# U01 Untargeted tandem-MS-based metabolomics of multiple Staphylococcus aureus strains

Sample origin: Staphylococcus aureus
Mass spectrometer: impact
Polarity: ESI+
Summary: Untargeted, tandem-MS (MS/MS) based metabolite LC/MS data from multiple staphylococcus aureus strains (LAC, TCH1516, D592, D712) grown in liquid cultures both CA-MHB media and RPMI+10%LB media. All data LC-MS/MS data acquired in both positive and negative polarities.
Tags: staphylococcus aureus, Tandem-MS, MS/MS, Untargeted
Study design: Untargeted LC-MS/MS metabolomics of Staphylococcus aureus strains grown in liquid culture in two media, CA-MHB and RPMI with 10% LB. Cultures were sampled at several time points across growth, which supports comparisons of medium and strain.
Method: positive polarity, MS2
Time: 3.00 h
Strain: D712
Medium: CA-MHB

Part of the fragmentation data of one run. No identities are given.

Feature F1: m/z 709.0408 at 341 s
(183.112, 0.15)
(183.149, 0.17)
(200.140, 1.00)
(211.143, 0.16)
(228.132, 0.18)
(229.154, 0.44)
(245.113, 0.23)
(632.999, 0.41)
(633.336, 0.36)
(633.663, 0.27)

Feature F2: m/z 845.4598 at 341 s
(245.113, 1.00)
(246.114, 0.14)
(340.163, 0.13)
(453.244, 0.13)
(583.325, 0.24)
(584.324, 0.13)
(638.351, 0.14)
(653.358, 0.17)
(827.427, 0.11)
(843.400, 0.80)

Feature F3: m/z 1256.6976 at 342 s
(245.114, 0.98)
(455.267, 0.15)
(583.323, 0.63)
(584.328, 0.16)
(635.350, 0.14)
(653.360, 0.44)
(827.427, 1.00)
(828.434, 0.46)
(829.431, 0.15)
(1032.604, 0.15)

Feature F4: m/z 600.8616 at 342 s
(110.069, 0.20)
(127.088, 0.10)
(155.081, 0.27)
(183.149, 0.10)
(217.132, 0.07)
(229.153, 1.00)
(230.155, 0.09)
(251.154, 0.09)
(348.203, 0.12)
(461.288, 0.11)

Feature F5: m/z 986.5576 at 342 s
(245.113, 1.00)
(246.115, 0.07)
(342.176, 0.09)
(373.171, 0.07)
(455.272, 0.07)
(583.322, 0.33)
(584.326, 0.09)
(827.428, 0.24)
(828.419, 0.09)
(984.490, 0.08)

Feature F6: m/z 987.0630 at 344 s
(229.155, 0.10)
(245.114, 1.00)
(246.115, 0.11)
(342.182, 0.15)
(455.262, 0.12)
(583.325, 0.34)
(584.327, 0.13)
(827.426, 0.25)
(828.432, 0.14)
(984.482, 0.10)

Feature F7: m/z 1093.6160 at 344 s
(227.102, 0.21)
(344.181, 1.00)
(345.184, 0.21)
(455.266, 0.09)
(472.241, 0.08)
(583.327, 0.24)
(584.328, 0.08)
(926.498, 0.46)
(927.499, 0.28)
(928.503, 0.08)

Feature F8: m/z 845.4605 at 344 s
(211.146, 0.23)
(217.136, 0.36)
(227.103, 0.29)
(229.154, 0.58)
(245.111, 1.00)
(259.142, 0.36)
(344.182, 0.59)
(583.320, 0.44)
(588.302, 0.48)
(843.410, 0.72)

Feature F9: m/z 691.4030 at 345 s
(183.150, 0.38)
(199.108, 0.53)
(211.143, 0.43)
(227.103, 0.81)
(245.130, 0.55)
(342.182, 0.40)
(344.182, 0.72)
(455.265, 0.55)
(583.321, 1.00)
(584.327, 0.43)

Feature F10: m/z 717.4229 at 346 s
(199.108, 0.32)
(227.102, 0.58)
(229.117, 0.20)
(229.155, 0.19)
(310.215, 0.40)
(344.181, 1.00)
(345.184, 0.19)
(409.283, 0.28)
(508.349, 0.22)
(583.323, 0.53)

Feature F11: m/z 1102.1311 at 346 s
(200.138, 0.08)
(227.103, 0.17)
(344.181, 1.00)
(345.184, 0.21)
(472.241, 0.07)
(583.323, 0.21)
(926.497, 0.45)
(927.501, 0.23)
(990.544, 0.14)
(991.047, 0.17)

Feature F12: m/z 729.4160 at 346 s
(199.107, 0.30)
(200.139, 1.00)
(227.102, 0.49)
(229.117, 0.23)
(342.182, 0.37)
(344.182, 0.79)
(455.265, 0.36)
(583.323, 0.67)
(584.325, 0.23)
(638.350, 0.30)

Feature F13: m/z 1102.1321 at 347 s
(227.102, 0.20)
(344.182, 1.00)
(345.185, 0.17)
(472.241, 0.09)
(583.323, 0.22)
(584.325, 0.08)
(926.497, 0.41)
(927.501, 0.22)
(990.545, 0.14)
(991.046, 0.15)

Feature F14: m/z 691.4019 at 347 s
(120.080, 0.25)
(183.148, 0.26)
(199.108, 0.51)
(211.144, 0.27)
(227.102, 0.58)
(245.127, 0.35)
(342.181, 0.62)
(344.182, 0.88)
(455.263, 0.57)
(583.323, 1.00)

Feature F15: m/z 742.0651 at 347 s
(155.115, 0.15)
(183.148, 0.18)
(200.139, 1.00)
(211.143, 0.15)
(228.134, 0.23)
(230.115, 0.13)
(344.181, 0.22)
(666.020, 0.30)
(666.356, 0.40)
(666.695, 0.19)

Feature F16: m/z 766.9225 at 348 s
(169.133, 0.42)
(227.102, 0.34)
(310.139, 0.34)
(344.182, 0.76)
(381.214, 0.47)
(409.208, 1.00)
(455.264, 0.23)
(508.277, 0.66)
(583.323, 0.64)
(584.327, 0.23)

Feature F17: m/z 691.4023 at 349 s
(183.147, 0.25)
(199.107, 0.44)
(211.143, 0.31)
(227.101, 0.44)
(245.124, 0.31)
(342.184, 0.42)
(344.182, 1.00)
(455.266, 0.53)
(583.323, 0.81)
(584.321, 0.23)

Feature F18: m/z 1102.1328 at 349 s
(227.103, 0.19)
(344.182, 1.00)
(345.184, 0.18)
(472.240, 0.08)
(583.322, 0.21)
(584.327, 0.09)
(926.497, 0.45)
(927.501, 0.26)
(990.548, 0.15)
(991.048, 0.15)

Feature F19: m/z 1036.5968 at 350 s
(199.107, 0.08)
(227.103, 0.25)
(342.182, 0.07)
(344.182, 1.00)
(345.184, 0.21)
(472.242, 0.08)
(583.323, 0.27)
(584.326, 0.09)
(926.496, 0.31)
(927.502, 0.17)

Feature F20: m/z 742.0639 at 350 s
(183.115, 0.22)
(183.148, 0.33)
(200.139, 1.00)
(211.146, 0.28)
(228.135, 0.30)
(229.157, 0.35)
(344.181, 0.29)
(666.020, 0.52)
(666.356, 0.56)
(666.692, 0.26)

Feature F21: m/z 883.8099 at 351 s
(226.119, 0.44)
(227.103, 0.39)
(245.115, 0.47)
(340.161, 0.55)
(344.181, 1.00)
(453.245, 0.46)
(455.260, 0.22)
(583.326, 0.47)
(653.359, 0.23)
(817.433, 0.32)

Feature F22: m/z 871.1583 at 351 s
(199.106, 0.25)
(227.102, 0.36)
(340.160, 0.25)
(342.180, 0.20)
(344.181, 1.00)
(345.185, 0.21)
(583.324, 0.49)
(584.325, 0.19)
(638.352, 0.23)
(653.360, 0.27)

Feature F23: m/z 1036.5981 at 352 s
(227.103, 0.20)
(342.179, 0.08)
(344.182, 1.00)
(345.184, 0.18)
(472.242, 0.08)
(583.323, 0.23)
(584.325, 0.10)
(751.437, 0.07)
(926.498, 0.33)
(927.500, 0.15)

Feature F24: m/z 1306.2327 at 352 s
(199.107, 0.20)
(227.101, 0.23)
(344.182, 0.93)
(345.182, 0.19)
(583.333, 0.37)
(653.362, 0.34)
(654.361, 0.23)
(926.497, 1.00)
(927.495, 0.54)
(928.501, 0.21)

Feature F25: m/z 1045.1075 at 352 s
(227.101, 0.23)
(245.117, 0.08)
(342.181, 0.08)
(344.181, 1.00)
(345.185, 0.19)
(583.324, 0.25)
(584.328, 0.09)
(751.439, 0.10)
(926.494, 0.29)
(927.497, 0.15)

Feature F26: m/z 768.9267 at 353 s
(211.143, 0.18)
(227.103, 0.28)
(229.157, 0.33)
(245.113, 1.00)
(342.182, 0.29)
(344.181, 0.49)
(427.269, 0.21)
(455.258, 0.24)
(583.323, 0.63)
(584.322, 0.18)

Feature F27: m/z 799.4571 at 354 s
(183.150, 0.22)
(211.143, 0.20)
(227.105, 0.19)
(229.154, 0.24)
(245.119, 0.20)
(263.139, 0.45)
(344.182, 0.24)
(360.193, 1.00)
(455.262, 0.14)
(583.325, 0.25)

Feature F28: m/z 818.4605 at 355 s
(199.106, 0.22)
(227.102, 0.44)
(229.118, 0.15)
(310.213, 0.19)
(344.182, 1.00)
(345.184, 0.22)
(455.265, 0.18)
(583.326, 0.34)
(584.326, 0.14)
(710.421, 0.30)

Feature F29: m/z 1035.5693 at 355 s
(245.113, 1.00)
(455.264, 0.14)
(537.301, 0.13)
(583.323, 0.54)
(584.329, 0.14)
(638.355, 0.23)
(827.431, 0.28)
(828.429, 0.21)
(1032.601, 0.18)
(1033.610, 0.14)

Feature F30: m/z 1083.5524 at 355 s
(227.100, 0.18)
(344.181, 1.00)
(345.185, 0.20)
(583.325, 0.44)
(638.347, 0.23)
(848.453, 0.16)
(926.497, 0.49)
(927.501, 0.21)
(1032.610, 0.25)
(1083.550, 0.94)

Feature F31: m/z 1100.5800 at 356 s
(227.103, 0.10)
(245.117, 0.09)
(344.184, 0.41)
(365.218, 0.10)
(583.326, 0.11)
(609.354, 0.09)
(926.499, 0.12)
(1083.550, 1.00)
(1084.553, 0.58)
(1085.556, 0.16)

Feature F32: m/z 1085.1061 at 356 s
(227.102, 0.26)
(344.182, 1.00)
(345.188, 0.17)
(583.323, 0.44)
(638.351, 0.27)
(926.499, 0.36)
(927.502, 0.25)
(1032.608, 0.21)
(1033.617, 0.17)
(1083.550, 0.70)

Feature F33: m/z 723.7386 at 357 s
(183.110, 0.30)
(199.106, 0.41)
(227.103, 0.52)
(229.154, 1.00)
(245.115, 0.44)
(342.179, 0.42)
(344.186, 0.63)
(345.190, 0.43)
(455.269, 0.47)
(583.326, 0.71)

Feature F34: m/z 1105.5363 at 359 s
(181.092, 0.07)
(229.153, 0.16)
(344.180, 0.12)
(360.190, 0.06)
(383.223, 0.09)
(455.266, 0.10)
(926.510, 0.06)
(1084.553, 0.06)
(1085.562, 0.13)
(1105.538, 1.00)

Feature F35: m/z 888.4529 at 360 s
(229.152, 0.54)
(230.156, 0.10)
(277.143, 0.10)
(286.174, 0.11)
(344.183, 0.11)
(359.157, 0.21)
(383.231, 1.00)
(384.231, 0.17)
(506.216, 0.10)
(886.500, 0.12)

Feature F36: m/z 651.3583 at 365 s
(183.147, 0.79)
(211.144, 0.60)
(213.077, 0.21)
(229.154, 0.23)
(231.083, 0.24)
(278.090, 0.12)
(298.166, 1.00)
(326.160, 0.58)
(326.212, 0.16)
(327.161, 0.22)

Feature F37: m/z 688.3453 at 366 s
(183.149, 0.51)
(211.143, 0.60)
(212.148, 0.11)
(229.155, 0.12)
(268.072, 0.23)
(326.209, 0.18)
(335.150, 1.00)
(336.154, 0.22)
(363.146, 0.63)
(460.196, 0.13)

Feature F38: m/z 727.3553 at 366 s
(183.148, 0.37)
(184.153, 0.12)
(211.144, 0.51)
(229.153, 0.10)
(326.207, 0.30)
(374.161, 1.00)
(375.165, 0.36)
(402.156, 0.47)
(403.159, 0.14)
(499.209, 0.11)

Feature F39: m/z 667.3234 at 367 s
(213.069, 0.04)
(264.117, 0.19)
(292.108, 0.13)
(413.969, 0.03)
(437.200, 0.08)
(438.192, 0.05)
(540.005, 0.07)
(558.023, 0.03)
(622.032, 1.00)
(623.040, 0.12)

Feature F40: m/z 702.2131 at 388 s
(223.065, 0.48)
(285.010, 0.30)
(299.062, 0.35)
(341.019, 0.20)
(355.071, 1.00)
(356.072, 0.43)
(357.068, 0.25)
(359.031, 0.26)
(371.101, 0.32)
(429.089, 0.26)

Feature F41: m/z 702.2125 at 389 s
(223.063, 0.35)
(281.054, 0.29)
(285.011, 0.27)
(299.063, 0.30)
(341.018, 0.25)
(355.071, 1.00)
(356.074, 0.31)
(359.027, 0.27)
(371.102, 0.27)
(429.089, 0.29)

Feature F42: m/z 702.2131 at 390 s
(223.064, 0.51)
(281.051, 0.28)
(285.008, 0.23)
(299.062, 0.47)
(341.018, 0.28)
(355.070, 1.00)
(356.070, 0.28)
(359.028, 0.40)
(371.102, 0.23)
(429.090, 0.23)

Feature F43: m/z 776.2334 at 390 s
(223.063, 0.27)
(281.050, 0.19)
(285.009, 0.16)
(299.062, 0.28)
(341.017, 0.23)
(355.070, 1.00)
(356.068, 0.39)
(359.030, 0.23)
(371.102, 0.34)
(429.087, 0.24)

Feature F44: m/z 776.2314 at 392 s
(223.063, 0.32)
(281.051, 0.25)
(285.012, 0.20)
(299.061, 0.37)
(341.015, 0.20)
(355.070, 1.00)
(356.068, 0.29)
(359.028, 0.35)
(371.101, 0.26)
(429.088, 0.25)

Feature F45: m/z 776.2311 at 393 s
(223.064, 0.37)
(285.008, 0.20)
(299.064, 0.41)
(341.018, 0.27)
(355.070, 1.00)
(356.072, 0.29)
(357.068, 0.19)
(359.029, 0.29)
(371.101, 0.33)
(429.087, 0.17)

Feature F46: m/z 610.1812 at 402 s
(167.056, 0.18)
(239.096, 0.27)
(240.091, 0.22)
(281.053, 0.17)
(285.006, 0.31)
(299.062, 0.37)
(355.070, 1.00)
(356.075, 0.21)
(357.068, 0.22)
(400.981, 0.19)

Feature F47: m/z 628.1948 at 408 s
(223.063, 0.49)
(225.043, 0.22)
(266.999, 0.23)
(281.051, 0.29)
(285.009, 0.31)
(299.061, 0.37)
(355.071, 1.00)
(356.071, 0.31)
(357.069, 0.20)
(359.030, 0.22)

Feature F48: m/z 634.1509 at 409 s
(224.068, 0.31)
(225.047, 0.21)
(227.045, 0.32)
(300.061, 0.26)
(301.067, 0.33)
(356.076, 0.22)
(357.076, 0.54)
(358.070, 0.35)
(359.073, 0.39)
(634.154, 1.00)

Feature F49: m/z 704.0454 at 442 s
(156.085, 0.06)
(217.126, 0.07)
(245.112, 0.07)
(341.219, 0.06)
(382.167, 0.07)
(603.046, 0.06)
(622.037, 0.07)
(644.008, 1.00)
(645.009, 0.14)
(696.397, 0.06)

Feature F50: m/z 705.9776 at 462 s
(242.881, 0.05)
(266.154, 0.05)
(431.247, 0.06)
(490.695, 0.05)
(602.029, 0.14)
(622.049, 0.07)
(644.010, 1.00)
(645.015, 0.15)
(645.054, 0.08)
(685.985, 0.08)

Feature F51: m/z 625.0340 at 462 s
(393.971, 0.03)
(475.995, 0.03)
(477.989, 0.05)
(540.005, 0.12)
(558.016, 0.04)
(622.028, 1.00)
(623.032, 0.29)

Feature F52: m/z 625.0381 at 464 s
(393.971, 0.03)
(475.991, 0.03)
(477.990, 0.05)
(540.006, 0.12)
(558.016, 0.04)
(622.030, 1.00)
(623.033, 0.30)

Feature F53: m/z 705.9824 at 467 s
(330.979, 0.06)
(343.067, 0.08)
(385.256, 0.06)
(471.096, 0.05)
(602.024, 0.14)
(625.727, 0.07)
(644.014, 1.00)
(645.013, 0.24)
(646.020, 0.07)
(705.977, 0.16)

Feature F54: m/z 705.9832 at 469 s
(215.127, 0.06)
(244.001, 0.07)
(267.115, 0.08)
(280.903, 0.07)
(602.024, 0.18)
(622.029, 0.16)
(644.012, 1.00)
(645.004, 0.13)
(685.987, 0.11)
(705.986, 0.24)

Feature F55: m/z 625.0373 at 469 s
(477.989, 0.05)
(540.006, 0.12)
(541.009, 0.03)
(558.016, 0.04)
(622.029, 1.00)
(623.033, 0.29)

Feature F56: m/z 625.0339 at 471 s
(393.974, 0.03)
(455.987, 0.03)
(475.995, 0.03)
(477.991, 0.05)
(540.006, 0.13)
(541.011, 0.03)
(558.017, 0.04)
(622.029, 1.00)
(623.033, 0.30)

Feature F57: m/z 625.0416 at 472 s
(477.992, 0.05)
(540.006, 0.11)
(558.017, 0.04)
(622.030, 1.00)
(623.033, 0.28)

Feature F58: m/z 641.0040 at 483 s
(239.030, 0.28)
(248.916, 0.26)
(400.799, 0.24)
(424.848, 0.23)
(455.986, 0.35)
(456.977, 0.23)
(522.773, 0.24)
(602.026, 1.00)
(619.951, 0.27)

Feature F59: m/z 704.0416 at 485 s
(201.138, 0.08)
(270.131, 0.06)
(289.930, 0.06)
(369.930, 0.05)
(379.459, 0.05)
(417.077, 0.06)
(447.766, 0.05)
(602.002, 0.10)
(644.009, 1.00)
(645.007, 0.26)

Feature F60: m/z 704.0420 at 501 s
(85.085, 0.04)
(497.933, 0.04)
(602.022, 0.08)
(603.031, 0.05)
(622.055, 0.04)
(644.011, 1.00)
(645.017, 0.13)

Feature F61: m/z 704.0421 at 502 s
(319.001, 0.05)
(358.811, 0.05)
(386.842, 0.07)
(468.791, 0.05)
(547.964, 0.05)
(602.021, 0.07)
(644.011, 1.00)
(645.025, 0.13)
(657.970, 0.05)
(685.982, 0.05)

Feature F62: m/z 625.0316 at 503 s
(477.989, 0.04)
(540.007, 0.13)
(558.016, 0.04)
(622.029, 1.00)
(623.031, 0.31)

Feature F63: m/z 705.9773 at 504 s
(343.920, 0.05)
(426.958, 0.05)
(530.954, 0.07)
(582.029, 0.06)
(602.016, 0.22)
(611.978, 0.06)
(644.012, 1.00)
(645.020, 0.09)
(646.009, 0.06)
(685.971, 0.06)

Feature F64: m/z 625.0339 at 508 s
(393.970, 0.03)
(475.994, 0.03)
(477.989, 0.05)
(540.006, 0.13)
(558.018, 0.04)
(622.029, 1.00)
(623.032, 0.29)

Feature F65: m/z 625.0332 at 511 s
(393.972, 0.03)
(475.996, 0.03)
(477.991, 0.05)
(540.006, 0.13)
(558.017, 0.04)
(622.029, 1.00)
(623.032, 0.30)

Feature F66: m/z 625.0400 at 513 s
(455.987, 0.03)
(477.989, 0.05)
(540.006, 0.13)
(558.020, 0.04)
(622.029, 1.00)
(623.032, 0.29)

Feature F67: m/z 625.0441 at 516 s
(393.969, 0.03)
(477.989, 0.04)
(540.006, 0.12)
(558.014, 0.03)
(622.027, 1.00)
(623.031, 0.29)

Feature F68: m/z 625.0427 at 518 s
(393.970, 0.03)
(475.993, 0.04)
(477.989, 0.05)
(540.006, 0.13)
(541.009, 0.04)
(558.016, 0.05)
(622.029, 1.00)
(623.031, 0.31)

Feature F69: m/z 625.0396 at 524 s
(477.992, 0.04)
(540.006, 0.11)
(558.018, 0.05)
(622.029, 1.00)
(623.032, 0.30)

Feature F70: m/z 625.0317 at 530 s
(477.988, 0.04)
(540.006, 0.12)
(558.016, 0.04)
(622.029, 1.00)
(623.031, 0.32)

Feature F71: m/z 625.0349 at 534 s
(477.989, 0.04)
(540.005, 0.12)
(558.016, 0.04)
(622.029, 1.00)
(623.031, 0.28)

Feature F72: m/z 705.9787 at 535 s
(391.214, 0.04)
(602.023, 0.14)
(622.012, 0.07)
(644.013, 1.00)
(645.019, 0.10)
(685.983, 0.06)
(705.980, 0.30)

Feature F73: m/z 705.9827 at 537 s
(82.975, 0.07)
(393.986, 0.06)
(524.233, 0.07)
(582.018, 0.06)
(602.027, 0.11)
(622.024, 0.16)
(643.932, 0.07)
(644.010, 1.00)
(645.023, 0.17)
(705.982, 0.54)

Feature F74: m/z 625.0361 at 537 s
(393.968, 0.03)
(455.990, 0.03)
(475.993, 0.03)
(477.990, 0.04)
(540.006, 0.14)
(558.015, 0.04)
(622.029, 1.00)
(623.031, 0.31)

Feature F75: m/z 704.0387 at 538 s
(163.049, 0.04)
(545.452, 0.05)
(582.024, 0.05)
(602.024, 0.13)
(639.974, 0.05)
(644.013, 1.00)
(644.128, 0.08)
(645.016, 0.23)
(685.982, 0.04)

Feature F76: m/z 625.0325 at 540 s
(477.988, 0.04)
(540.006, 0.12)
(558.016, 0.04)
(622.029, 1.00)
(623.033, 0.29)
